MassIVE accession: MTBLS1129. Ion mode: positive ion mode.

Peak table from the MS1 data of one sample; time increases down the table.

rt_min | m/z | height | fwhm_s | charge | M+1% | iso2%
4.40 | 323.080 | 4.2e3 | 3 | - | - | -
4.40 | 226.215 | 3.8e3 | 3 | - | - | -
4.41 | 257.975 | 5.8e3 | 6 | - | - | -
4.41 | 416.243 | 4.4e3 | 2 | - | - | -
4.42 | 216.098 | 3.7e3 | 2 | - | - | -
4.42 | 219.896 | 5.3e3 | 11 | - | - | -
4.43 | 416.248 | 4.6e3 | 5 | 1 | 25 | -
4.43 | 282.907 | 4.2e3 | 4 | - | - | -
4.45 | 257.131 | 1.1e4 | 3 | - | - | -
4.45 | 187.054 | 6.8e3 | 4 | - | - | -
4.46 | 464.281 | 2.0e4 | 3 | 1 | 28 | -
4.46 | 303.232 | 3.6e3 | 3 | - | - | -
4.46 | 522.279 | 3.4e3 | 2 | 1 | 37 | -
4.46 | 538.252 | 1.2e4 | 3 | 1 | 30 | -
4.46 | 257.979 | 5.7e3 | 7 | - | - | -
4.47 | 391.210 | 5.2e3 | 4 | - | - | -
4.48 | 405.224 | 1.0e4 | 3 | 1 | 23 | -
4.51 | 288.193 | 1.3e4 | 3 | - | - | -
4.51 | 266.210 | 6.8e3 | 3 | - | - | -
4.51 | 192.137 | 3.7e3 | 3 | - | - | -
4.51 | 73.531 | 3.2e3 | 88 | - | - | -
4.51 | 316.054 | 1.3e4 | 1 | - | - | -
4.51 | 318.877 | 1.2e4 | 1 | - | - | -
4.51 | 151.035 | 6.8e3 | 257 | 1 | 14 | -
4.51 | 100.113 | 5.4e3 | 2 | - | - | -
4.51 | 192.940 | 5.3e3 | 1 | - | - | -
4.51 | 216.950 | 3.1e3 | 133 | - | - | -
4.52 | 185.022 | 6.4e3 | 26 | - | - | -
4.54 | 181.121 | 1.5e4 | 3 | 1 | 12 | -
4.54 | 219.899 | 5.0e3 | 3 | - | - | -
4.55 | 353.231 | 4.7e3 | 3 | - | - | -
4.55 | 369.195 | 3.2e3 | 5 | - | - | -
4.56 | 231.907 | 7.1e3 | 23 | - | - | -
4.56 | 171.992 | 5.5e3 | 207 | - | - | -
4.56 | 557.220 | 3.2e3 | 3 | - | - | -
4.57 | 257.975 | 6.1e3 | 3 | - | - | -
4.59 | 259.091 | 3.2e3 | 3 | - | - | -
4.60 | 287.173 | 1.4e4 | 3 | 1 | 14 | -
4.60 | 257.979 | 5.8e3 | 9 | - | - | -
4.62 | 272.933 | 1.1e4 | 18 | - | - | -
4.62 | 367.135 | 1.2e4 | 3 | 1 | 16 | -
4.64 | 250.177 | 1.5e4 | 6 | - | - | -
4.65 | 219.899 | 5.5e3 | 6 | - | - | -
4.66 | 219.896 | 5.4e3 | 7 | - | - | -
4.67 | 301.075 | 4.2e3 | 131 | - | - | -
4.67 | 362.192 | 5.7e3 | 2 | - | - | -
4.67 | 448.304 | 3.8e3 | 2 | 1 | 34 | -
4.69 | 271.188 | 1.5e4 | 3 | 1 | 12 | -
4.70 | 272.933 | 1.1e4 | 7 | - | - | -
4.70 | 362.290 | 5.2e3 | 2 | - | - | -
4.71 | 353.227 | 4.4e3 | 9 | - | - | -
4.71 | 247.891 | 3.2e3 | 17 | - | - | -
4.72 | 247.176 | 5.2e3 | 3 | - | - | -
4.72 | 313.236 | 4.1e3 | 7 | 1 | 21 | -
4.73 | 344.213 | 5.8e3 | 3 | - | - | -
4.73 | 308.125 | 7.3e3 | 3 | - | - | -
4.73 | 295.226 | 6.4e3 | 7 | 1 | 21 | -
4.73 | 369.195 | 3.1e3 | 9 | - | - | -
4.74 | 293.154 | 8.9e3 | 3 | 1 | 12 | -
4.76 | 418.261 | 1.1e4 | 3 | 1 | 25 | -
4.76 | 185.113 | 4.7e3 | 2 | - | - | -
4.76 | 167.548 | 3.7e3 | 195 | - | - | -
4.76 | 176.554 | 3.5e3 | 263 | - | - | -
4.76 | 147.035 | 3.2e3 | 55 | - | - | -
4.76 | 165.045 | 4.1e3 | 148 | - | - | -
4.77 | 236.999 | 3.9e3 | 85 | - | - | -
4.77 | 156.040 | 6.1e3 | 286 | - | - | -
4.77 | 257.979 | 5.2e3 | 6 | - | - | -
4.79 | 359.290 | 8.6e3 | 2 | 1 | 21 | -
4.81 | 129.979 | 3.6e3 | 207 | - | - | -
4.81 | 303.231 | 1.3e4 | 4 | 1 | 20 | -
4.81 | 82.014 | 4.5e3 | 208 | - | - | -
4.82 | 184.002 | 1.4e4 | 233 | - | - | -
4.82 | 208.943 | 6.7e3 | 148 | - | - | -
4.82 | 257.975 | 5.3e3 | 4 | - | - | -
4.82 | 247.894 | 3.2e3 | 2 | - | - | -
4.83 | 353.156 | 4.8e3 | 3 | 1 | 20 | -
4.83 | 273.951 | 4.8e3 | 3 | - | - | -
4.86 | 418.259 | 7.4e3 | 3 | 1 | 27 | -
4.86 | 371.181 | 5.6e3 | 5 | 1 | 21 | -
4.86 | 309.131 | 1.1e4 | 3 | 1 | 14 | -
4.86 | 272.936 | 1.1e4 | 10 | - | - | -
4.86 | 257.979 | 5.6e3 | 3 | - | - | -
4.87 | 365.277 | 4.7e3 | 3 | - | - | -
4.87 | 343.293 | 3.6e3 | 3 | - | - | -
4.87 | 219.899 | 5.9e3 | 11 | - | - | -
4.87 | 255.157 | 5.5e3 | 2 | - | - | -
4.88 | 231.908 | 7.1e3 | 57 | - | - | -
4.90 | 350.141 | 4.0e3 | 3 | - | - | -
4.90 | 244.638 | 1.3e4 | 3 | - | - | -
4.90 | 414.507 | 1.3e4 | 2 | - | - | -
4.90 | 339.268 | 7.4e3 | 3 | 1 | 26 | -
4.90 | 253.642 | 6.0e3 | 3 | 2 | 32 | -
4.90 | 247.141 | 5.8e3 | 3 | 2 | 30 | -
4.90 | 534.273 | 5.3e3 | 3 | 1 | 30 | -
4.90 | 618.225 | 4.9e3 | 2 | 1 | 43 | -
4.90 | 256.145 | 4.9e3 | 3 | 2 | 29 | -
4.90 | 235.633 | 4.7e3 | 3 | - | - | -
4.90 | 171.139 | 4.4e3 | 3 | - | - | -
4.90 | 301.215 | 4.2e3 | 5 | - | - | -
